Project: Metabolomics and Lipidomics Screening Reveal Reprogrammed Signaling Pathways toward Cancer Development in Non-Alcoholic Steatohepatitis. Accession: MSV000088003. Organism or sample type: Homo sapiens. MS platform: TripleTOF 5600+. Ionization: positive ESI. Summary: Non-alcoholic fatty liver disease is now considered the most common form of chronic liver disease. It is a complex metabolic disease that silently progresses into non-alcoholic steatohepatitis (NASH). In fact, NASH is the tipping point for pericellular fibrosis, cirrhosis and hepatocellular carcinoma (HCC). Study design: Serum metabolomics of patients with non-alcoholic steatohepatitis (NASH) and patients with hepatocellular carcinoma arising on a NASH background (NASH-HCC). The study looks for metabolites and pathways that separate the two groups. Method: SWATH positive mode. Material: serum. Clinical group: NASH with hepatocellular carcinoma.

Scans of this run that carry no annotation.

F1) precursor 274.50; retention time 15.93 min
[57.0697,40];[88.0764,68];[106.0861,109];[121.0283,47];[149.0235,999];[150.0276,101];[201.0498,46];[205.0877,75];[214.0416,166];[215.0484,161];[216.0387,84];[217.0465,35];[219.1355,35];[227.2004,89];[250.0195,64];[252.0169,42];[256.3000,152];[270.2469,31]

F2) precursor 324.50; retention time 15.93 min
[230.0383,745];[231.0461,999];[232.0385,367];[233.0400,274];[266.0171,328];[268.0090,290];[277.2179,118];[279.2341,521];[291.1980,133];[294.0092,143];[295.2293,139];[302.3070,950];[303.3140,207];[307.2536,156];[310.2390,307];[312.3286,223];[313.2162,132];[314.3443,228]

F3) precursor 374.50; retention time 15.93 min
[85.0281,156];[135.1089,115];[149.0229,234];[260.0486,103];[351.1927,222];[353.2121,794];[354.2118,161];[355.0761,151];[355.2100,139];[358.2971,96];[362.3234,126];[365.1593,96];[365.2773,235];[367.1767,107];[367.2412,113];[370.2959,999];[371.2993,340];[372.3085,114]

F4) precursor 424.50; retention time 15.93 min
[119.0851,781];[135.0800,290];[387.1810,233];[395.3115,344];[403.1984,211];[407.2908,520];[409.1616,521];[409.2299,375];[409.3121,239];[413.2731,271];[414.2291,196];[414.2967,201];[415.2119,999];[416.2216,245];[417.2243,329];[419.2408,343];[420.2510,300];[421.2482,220]

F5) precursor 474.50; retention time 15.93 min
[184.0742,999];[341.0180,334];[429.0880,151];[429.3028,148];[440.3294,352];[441.3285,129];[445.1193,347];[446.1268,126];[451.2966,125];[453.1679,895];[454.1766,265];[455.1710,191];[461.2409,195];[464.2987,401];[465.2887,202];[467.2852,261];[469.2851,391];[471.2757,153]

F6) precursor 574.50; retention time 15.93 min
[427.1529,157];[428.1615,145];[464.2796,152];[467.1472,138];[468.1518,201];[483.1204,882];[484.1255,285];[485.1385,187];[528.1796,249];[542.1899,999];[543.1945,423];[551.2975,141];[553.2834,239];[555.2910,172];[556.2788,293];[560.2027,656];[561.1995,331];[565.3011,180]

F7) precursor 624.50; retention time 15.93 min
[355.0664,165];[399.3215,91];[484.1230,318];[485.1246,112];[584.1443,152];[601.1771,81];[601.3198,131];[603.3294,89];[610.1779,225];[611.1786,149];[611.3072,89];[612.1885,103];[613.3226,302];[614.3273,103];[615.3302,177];[616.1669,999];[617.1707,440];[618.1700,207]

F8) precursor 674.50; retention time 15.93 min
[429.0844,547];[443.3131,735];[522.0799,528];[651.3053,675];[653.3178,868];[654.1300,531];[654.3908,999];[655.3278,785];[657.3453,898];[659.2547,569];[661.2534,730];[661.3781,776];[662.3887,558];[663.3944,742];[665.3115,730];[669.2825,805];[670.2958,635];[671.2842,586]

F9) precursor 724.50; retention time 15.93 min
[425.1340,323];[475.3381,306];[499.3583,329];[701.3749,456];[703.3821,414];[705.4069,814];[708.4049,683];[709.4044,517];[710.4301,834];[711.4231,517];[712.4418,559];[714.2737,375];[715.3677,469];[717.2401,294];[717.3411,658];[718.3483,378];[720.3885,311];[722.4265,999]

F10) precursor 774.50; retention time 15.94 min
[184.0743,666];[751.3550,218];[752.4507,189];[754.4554,243];[756.3056,317];[757.3853,372];[758.2175,275];[758.5675,999];[759.2341,214];[759.5652,593];[760.2196,274];[760.3987,208];[761.4033,219];[765.4223,245];[766.2307,207];[769.4402,203];[770.5023,313];[772.5382,344]

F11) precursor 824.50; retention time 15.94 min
[801.4317,805];[803.3318,677];[804.2787,541];[805.4224,679];[806.5170,544];[806.5771,737];[807.2612,541];[807.5532,602];[808.3149,638];[810.3871,699];[811.4722,541];[815.5456,737];[816.4280,561];[816.5466,665];[818.4365,764];[818.5337,876];[820.5327,939];[822.4954,999]

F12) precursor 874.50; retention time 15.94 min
[579.5228,460];[600.4687,557];[604.4648,558];[851.8016,662];[853.4483,687];[854.4139,784];[859.2631,920];[860.5653,999];[863.5587,460];[864.1441,522];[865.7703,581];[866.7526,459];[866.9933,482];[867.4869,814];[870.6040,481];[871.3792,833];[871.5212,460];[872.3064,627]
